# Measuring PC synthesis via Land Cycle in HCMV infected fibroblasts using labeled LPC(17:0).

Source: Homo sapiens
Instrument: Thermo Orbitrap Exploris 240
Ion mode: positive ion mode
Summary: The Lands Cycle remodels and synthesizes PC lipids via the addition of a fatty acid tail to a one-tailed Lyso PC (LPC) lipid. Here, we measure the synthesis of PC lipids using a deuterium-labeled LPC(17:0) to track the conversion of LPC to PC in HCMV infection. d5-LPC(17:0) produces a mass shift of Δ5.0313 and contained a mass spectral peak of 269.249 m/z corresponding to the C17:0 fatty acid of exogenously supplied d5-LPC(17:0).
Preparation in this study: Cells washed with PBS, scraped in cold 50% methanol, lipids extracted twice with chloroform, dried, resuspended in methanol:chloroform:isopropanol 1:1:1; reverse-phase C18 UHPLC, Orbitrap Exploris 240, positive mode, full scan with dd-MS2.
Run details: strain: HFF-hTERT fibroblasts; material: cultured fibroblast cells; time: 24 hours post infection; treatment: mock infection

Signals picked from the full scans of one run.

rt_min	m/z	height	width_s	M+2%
11.85	341.3049	5.6e4	12	-
11.85	532.3631	5.1e4	13	-
11.87	943.7135	8.3e4	7	-
11.88	964.8313	8.9e4	5	-
11.88	610.4098	8.5e4	65	-
11.88	858.7552	5.9e4	7	-
11.89	1006.8783	5.9e5	6	-
11.89	927.7395	3.5e5	6	-
11.89	869.6980	3.2e5	7	25
11.89	853.8008	2.1e5	9	-
11.89	992.8624	1.3e5	6	-
11.89	704.5149	7.8e4	23	-
11.89	532.2749	5.5e4	7	-
11.89	402.2082	5.2e4	20	-
11.91	890.8156	5.3e5	7	-
11.91	815.7089	5.2e5	5	24
11.91	758.6800	4.6e5	4	-
11.91	880.8317	4.3e5	3	20
11.91	852.7998	2.0e5	4	-
11.91	772.6956	1.7e5	5	-
11.91	831.6829	1.4e5	4	-
11.91	937.8938	1.3e5	4	-
11.91	960.8001	9.0e4	13	-
11.91	815.7847	8.6e4	3	-
11.91	642.3422	8.0e4	19	-
11.91	575.5031	7.4e4	12	-
11.91	996.8002	6.7e4	5	-
11.91	532.4480	6.7e4	12	-
11.91	371.3155	6.6e4	36	-
11.91	537.4876	5.3e4	8	-
11.92	737.5626	5.6e5	5	-
11.92	786.7112	5.5e5	5	-
11.92	697.5890	2.9e5	5	-
11.92	743.6442	2.3e5	4	-
11.92	692.6336	2.2e5	4	-
11.92	798.7114	1.4e5	5	-
11.92	777.7306	1.3e5	4	-
11.92	766.5798	6.1e4	12	-
11.92	543.4296	5.7e4	11	-
11.92	728.6333	4.9e4	4	-
11.92	661.4924	4.9e4	12	-
11.93	762.7113	2.1e5	4	-
11.93	559.4932	6.2e4	19	-
11.93	512.2641	5.2e4	11	-
11.95	678.6176	1.6e5	4	-
11.95	1320.1579	9.9e4	4	-
11.95	429.2401	7.5e4	11	-
11.95	426.3424	5.4e4	17	-
11.96	1032.8939	4.1e5	7	-
11.96	687.5470	3.0e5	6	-
11.96	736.6959	2.6e5	6	-
11.96	708.6647	2.1e5	6	-
11.96	683.5729	9.2e4	5	-
11.96	1056.8942	5.5e4	14	-
11.98	633.5576	2.3e5	5	-
11.98	953.7556	2.3e5	7	-
11.98	693.6277	7.5e4	3	-
11.98	969.7291	6.0e4	4	-
11.99	841.8002	2.9e5	7	-
11.99	972.8000	1.3e5	19	-
11.99	947.7270	1.1e5	5	-
11.99	718.5304	8.7e4	57	-
11.99	1324.8677	8.6e4	3	-
11.99	484.2751	6.8e4	23	-
11.99	847.7576	6.4e4	8	-
11.99	1146.3278	5.7e4	4	-
11.99	420.2187	5.6e4	23	-
12.00	895.7136	5.3e5	6	17
12.00	857.6981	2.7e5	6	-
12.00	998.8157	1.1e5	8	-
12.00	1018.8781	9.8e4	19	-
12.00	888.7941	9.7e4	12	-
12.00	420.3448	6.5e4	11	-
12.02	878.8155	4.3e5	6	28
12.02	915.7393	3.6e5	3	-
12.02	929.7553	3.5e5	7	22
12.02	966.8470	1.8e5	5	-
12.02	892.8323	1.5e5	7	-
12.02	925.8938	1.4e5	7	-
12.02	915.8168	1.4e5	5	-
12.02	442.2951	8.2e4	33	-
12.02	963.9098	7.7e4	5	-
12.02	704.5149	7.6e4	16	-
12.02	751.5608	7.5e4	6	-
12.02	490.3891	6.5e4	12	-
12.02	964.7174	6.5e4	9	-
12.02	484.1551	6.2e4	5	-
12.02	506.3474	5.3e4	14	-
12.03	1647.4475	4.1e5	4	-
12.03	1646.4476	2.4e5	3	-
12.03	945.7295	1.1e5	4	-
12.03	988.9087	7.6e4	5	-
12.03	631.4817	6.5e4	17	-
12.03	371.3155	6.2e4	7	-
12.03	415.2115	6.0e4	39	-
12.03	928.8312	5.7e4	16	-
12.03	548.3582	5.6e4	5	-
12.03	741.6789	4.9e4	14	-
12.04	725.3654	7.1e4	51	-
12.06	716.6333	6.0e5	5	-
12.06	721.5886	3.5e5	5	-
12.06	654.6180	3.4e5	5	-
12.06	737.5628	9.2e4	3	-
12.07	738.7118	2.8e5	7	-
12.07	536.1652	1.2e5	17	-
12.07	889.7950	8.2e4	5	-
12.07	503.4135	5.9e4	22	-
12.09	921.7292	5.1e5	8	-
12.09	949.8882	2.0e5	8	-
12.09	929.8163	6.9e4	5	-
12.10	1020.8941	4.3e5	7	-
12.10	826.7425	3.2e5	5	-
12.10	941.7553	2.7e5	6	-
12.10	747.6043	2.7e5	4	-
12.10	1035.9131	2.2e5	9	-
12.10	891.7397	1.5e5	5	-
12.10	973.7431	9.6e4	7	-
12.10	986.8163	7.4e4	11	-
12.10	957.7296	7.2e4	4	-
12.11	904.8310	4.4e5	8	-
12.11	883.7136	2.9e5	8	22
12.11	845.6982	2.6e5	5	-
12.11	829.8002	2.3e5	5	-
12.11	951.9099	1.9e5	9	27
12.11	913.8937	1.4e5	3	-
12.11	1058.9097	1.2e5	10	-
12.11	834.7551	5.9e4	3	-
12.11	381.2976	5.8e4	7	-
12.13	866.8156	4.0e5	5	-
12.13	551.5032	1.4e5	6	-
12.13	992.8625	7.6e4	4	-
12.13	507.3654	7.6e4	62	-
12.13	678.3627	5.7e4	8	-
12.13	447.1561	5.1e4	10	-
12.14	974.8156	2.1e5	13	-
12.14	880.8318	1.6e5	6	-
12.14	1361.3779	1.0e5	3	-
12.14	537.4877	6.8e4	6	-
12.14	431.2427	6.2e4	34	-
12.14	574.3160	5.9e4	60	-
12.15	917.7551	4.1e5	6	-
12.15	1059.9131	1.1e5	6	-
12.15	751.5609	7.5e4	9	-
12.15	579.4018	6.5e4	19	-
12.15	484.2752	5.6e4	3	-
12.15	402.2082	5.0e4	4	-
12.17	1001.9259	1.2e5	5	-
12.17	910.7325	8.2e4	7	-
12.17	934.7331	7.6e4	5	-
12.17	312.3260	7.2e4	48	-
12.17	918.8330	7.1e4	5	-
12.18	769.6731	7.7e4	95	-
12.18	933.7293	7.4e4	6	-
12.18	766.5794	6.1e4	10	-
12.18	681.4830	5.9e4	11	-
12.19	939.9095	4.3e5	7	27
12.19	762.7114	3.9e5	4	-
12.19	734.6803	3.2e5	5	-
12.19	713.5626	2.4e5	5	-
12.19	962.8156	1.9e5	8	-
12.19	680.6333	1.7e5	6	-
12.19	764.7286	1.6e5	3	-
12.19	860.7711	1.6e5	7	-
12.19	685.5887	1.5e5	5	-
12.19	675.6067	1.2e5	4	-
12.19	1046.9096	1.1e5	4	-
12.19	940.7170	1.0e5	8	-
12.19	494.4112	1.0e5	7	-
12.19	925.8939	9.9e4	5	-
12.19	977.9257	9.6e4	6	-
12.19	774.7116	9.3e4	6	-
12.19	700.2517	7.7e4	22	-
12.19	435.3217	6.9e4	41	-
12.19	897.8612	6.7e4	8	-
12.19	663.6111	6.3e4	17	-
12.19	429.2401	6.0e4	7	-
12.19	768.7066	5.3e4	7	-
12.19	488.3005	5.3e4	8	-
12.21	893.7554	4.5e5	10	-
12.21	974.9006	3.2e5	9	-
12.21	907.8506	2.7e5	8	-
12.21	1322.1741	2.4e5	3	-
12.21	1318.2221	1.5e5	3	-
12.21	923.7263	1.4e5	7	-
12.21	909.7291	1.3e5	9	-
12.21	497.3815	9.3e4	46	-
12.21	1013.9236	8.7e4	5	-
12.21	702.3993	7.6e4	37	-
12.21	410.3475	7.4e4	40	-
12.21	428.1760	4.9e4	10	-
12.22	1267.2032	2.5e5	4	49
12.22	1480.3255	2.4e5	4	60
12.22	663.5473	2.4e5	5	-
12.22	393.2911	1.0e5	9	-
12.22	516.3318	7.4e4	35	-
12.22	945.7295	7.2e4	4	-
12.22	563.5033	6.1e4	7	-
12.22	764.6388	5.8e4	12	-
12.24	1022.9098	4.5e5	7	31
12.24	929.7551	3.7e5	5	-
12.24	943.7712	2.2e5	5	-
12.24	712.6961	2.0e5	4	-
12.24	684.6644	1.6e5	4	-
12.24	739.5785	1.4e5	4	-
12.24	720.4100	5.7e4	35	-
12.25	577.5187	2.3e5	11	-
12.25	788.7268	1.4e5	4	-
12.25	1349.1933	1.1e5	3	-
12.25	489.4153	8.6e4	113	-
12.26	1298.1739	3.5e5	3	-
12.26	1293.2187	2.1e5	4	-
12.26	1506.3412	1.7e5	4	47
12.26	277.1797	8.4e4	35	-
12.26	1398.3866	7.2e4	3	-
12.26	1289.0833	5.3e4	11	-
12.28	1721.4669	2.4e5	5	-
12.28	949.7428	2.0e5	6	-
12.28	886.7863	1.8e5	7	-
12.28	1720.4658	1.3e5	4	-
12.28	966.7334	9.2e4	9	-
12.28	906.8100	6.4e4	6	-
12.29	965.9254	3.7e5	6	22
12.29	1000.8313	1.8e5	7	-
12.29	651.6067	1.4e5	4	-
12.29	578.5222	1.3e5	9	-
12.29	531.4621	8.2e4	47	-
12.29	939.7140	8.1e4	5	-
12.29	399.3662	6.9e4	23	-
12.30	1532.3569	5.6e5	5	46
12.30	1974.7895	5.3e5	2	76
12.30	695.6440	4.6e5	4	-
12.30	741.5760	3.9e5	5	-
12.30	724.6960	3.7e5	4	-
12.30	1034.9095	3.6e5	7	-
12.30	750.7116	3.1e5	4	-
12.30	1340.1634	2.9e5	4	48
12.30	906.8622	2.5e5	4	-
12.30	1063.8650	2.5e5	5	-
12.30	1019.9506	2.4e5	3	-
12.30	682.6489	2.2e5	4	-
12.30	1403.3284	1.9e5	4	-
12.30	758.5660	1.9e5	5	-
12.30	956.7743	1.8e5	5	-
12.30	906.8329	1.8e5	4	-
12.30	1302.2074	1.5e5	4	-
12.30	955.7708	1.5e5	6	-
12.30	928.8437	1.4e5	4	-
12.30	517.4465	1.2e5	48	-
12.30	724.6593	1.2e5	5	-
12.30	990.9261	1.2e5	9	-
12.30	454.3737	9.5e4	11	-
12.30	660.3527	8.7e4	21	-
12.30	1058.9099	7.7e4	4	-
12.30	462.2657	7.3e4	15	-
12.30	420.2185	6.2e4	7	-
12.32	612.1806	1.5e5	42	-
12.32	732.5509	1.2e5	3	-
12.32	243.2107	1.1e5	7	-
12.32	503.4132	1.0e5	12	-
12.32	514.3948	9.2e4	49	-
12.32	405.2101	8.3e4	40	-
12.32	527.3196	8.3e4	22	-
12.32	472.2174	7.0e4	18	-
12.33	927.9093	2.7e5	6	-
12.33	834.2370	1.5e5	30	-
12.33	573.4400	7.1e4	37	-
12.33	933.8298	6.0e4	7	-
12.35	1494.3409	4.5e5	3	55
12.35	859.7137	4.3e5	4	-
12.35	894.8475	3.3e5	4	-
12.35	976.8315	3.2e5	14	-
12.35	565.5187	2.8e5	9	-
12.35	911.7271	1.2e5	5	-
12.35	579.5343	1.0e5	14	-
12.35	1020.8941	7.4e4	7	-
12.35	587.4556	6.8e4	44	-
12.35	646.4732	6.7e4	48	-
12.36	931.7706	5.7e5	5	-
12.36	706.6490	3.6e5	4	-
12.36	790.7426	3.3e5	4	-
12.36	711.6042	2.5e5	4	-
12.36	1558.3735	1.4e5	6	-
12.36	601.4861	8.4e4	26	-
12.36	288.9218	7.6e4	62	-
12.36	335.2790	6.4e4	4	-
12.37	964.8313	3.0e5	5	26
12.37	969.7884	5.6e4	6	-
12.39	744.6647	5.9e5	5	-
12.39	745.6680	4.9e5	4	-
12.39	930.8292	4.4e5	5	-
12.39	828.7581	3.6e5	4	-
12.39	749.6198	3.0e5	5	-
12.39	968.8629	2.8e5	5	-
12.39	977.8351	2.7e5	13	-
12.39	603.5344	2.5e5	11	-
12.39	975.7588	1.5e5	6	-
12.39	940.9135	1.5e5	6	-
12.39	1060.9252	1.4e5	11	-
12.39	1049.9284	1.3e5	5	-
12.39	1048.9253	1.2e5	12	-
12.39	258.2701	1.1e5	15	-
12.39	911.8771	1.1e5	7	-
12.39	751.5610	1.1e5	7	-
12.39	947.7451	9.5e4	8	-
12.39	610.4097	7.9e4	13	-
12.39	441.2976	7.8e4	399	-
12.39	559.4933	7.6e4	16	-
12.39	981.7875	6.9e4	6	-
12.39	493.2584	6.7e4	53	-
12.39	703.5842	6.5e4	5	-
12.39	563.4135	6.1e4	11	-
12.39	435.3217	5.8e4	22	-
12.39	574.3162	5.5e4	8	-
12.40	920.8631	6.0e5	7	-
12.40	1002.8468	1.4e5	11	-
12.40	988.8317	1.3e5	3	-
12.40	660.6137	7.9e4	7	-
12.40	956.9355	7.6e4	4	-
12.40	648.4617	7.1e4	8	-
12.40	765.5928	5.9e4	3	-
12.41	954.7334	1.3e5	7	-
12.41	808.7741	1.1e5	7	-
12.41	718.6489	9.4e4	4	-
12.41	467.2621	8.6e4	76	-
12.41	723.6040	6.6e4	4	-
12.41	607.4331	5.2e4	7	-
12.43	577.5187	2.2e5	6	-
12.43	937.7426	1.8e5	5	-
12.43	1717.5296	1.0e5	3	-
12.43	994.8780	8.4e4	4	-
12.43	393.2911	7.9e4	7	-
12.43	920.8256	7.3e4	7	-
12.43	484.2752	6.3e4	25	-
12.43	1245.9451	6.1e4	4	-
12.43	928.7170	6.0e4	7	-
12.44	938.8155	5.7e5	6	-
12.44	1036.9254	3.9e5	7	30
12.44	1022.9096	3.5e5	5	-
12.44	715.5782	2.8e5	5	-
12.44	764.7268	2.5e5	6	-
12.44	957.7869	1.9e5	7	31
12.44	943.7714	1.8e5	5	-
12.44	1546.3730	1.3e5	4	66
12.44	383.3673	9.3e4	7	-
12.44	1509.3603	7.6e4	6	-
12.44	1341.1139	6.8e4	7	-
12.45	736.6959	2.2e5	4	-
12.45	992.9446	9.6e4	5	-
12.45	912.8013	6.9e4	5	-
12.45	720.4102	5.9e4	8	-
12.45	490.3890	5.7e4	17	-
12.47	656.6335	4.1e5	4	-
12.47	907.2575	9.8e4	11	-
12.47	991.9399	8.2e4	13	-
12.47	726.7115	7.5e4	3	-
12.47	906.2577	7.2e4	35	-
12.47	663.6110	6.7e4	8	-
12.47	451.3611	6.3e4	7	-
12.47	490.3162	5.6e4	7	-
12.48	740.7274	4.1e5	5	-
12.48	897.8544	1.8e5	8	-
12.48	882.7891	1.3e5	8	-
12.48	908.8041	1.3e5	7	-
12.48	973.7240	7.5e4	15	-
12.48	966.9290	7.2e4	3	-
12.50	1795.4851	1.6e5	4	-
12.51	911.7449	4.4e5	7	16
12.51	979.9410	3.9e5	7	25
12.51	1062.9411	1.3e5	12	-
12.51	1053.8666	9.7e4	14	-
12.51	992.8992	7.8e4	7	-
12.51	918.8833	6.1e4	5	-
12.52	919.7707	3.0e5	12	-
12.52	970.8788	2.0e5	17	-
12.52	927.9094	1.7e5	4	-
12.52	918.8288	1.7e5	5	-
12.52	1317.1155	1.5e5	16	-
12.52	675.6045	1.5e5	4	-
12.52	775.6350	1.4e5	3	-
12.52	834.7898	1.3e5	8	-
12.52	990.8471	1.2e5	6	-
12.52	963.7592	9.4e4	7	-
12.52	1003.9394	6.6e4	11	-
12.52	613.1811	6.1e4	8	-
12.52	335.2791	5.7e4	5	-
12.52	394.1779	5.3e4	9	-
12.54	565.5188	5.7e5	4	-
12.54	770.6798	3.3e5	5	-
12.54	862.7861	3.1e5	5	-
12.54	968.7689	1.5e5	13	-
12.54	1248.0337	1.3e5	3	-
12.54	899.8778	1.1e5	5	-
12.54	704.5148	8.9e4	22	-
12.54	551.5032	7.9e4	7	-
12.54	442.2951	5.2e4	7	-
12.55	1024.9254	5.1e5	8	-
12.55	687.6044	4.2e5	9	-
12.55	978.8472	3.9e5	11	-
12.55	925.7423	3.4e5	4	-
12.55	579.5344	3.0e5	8	-
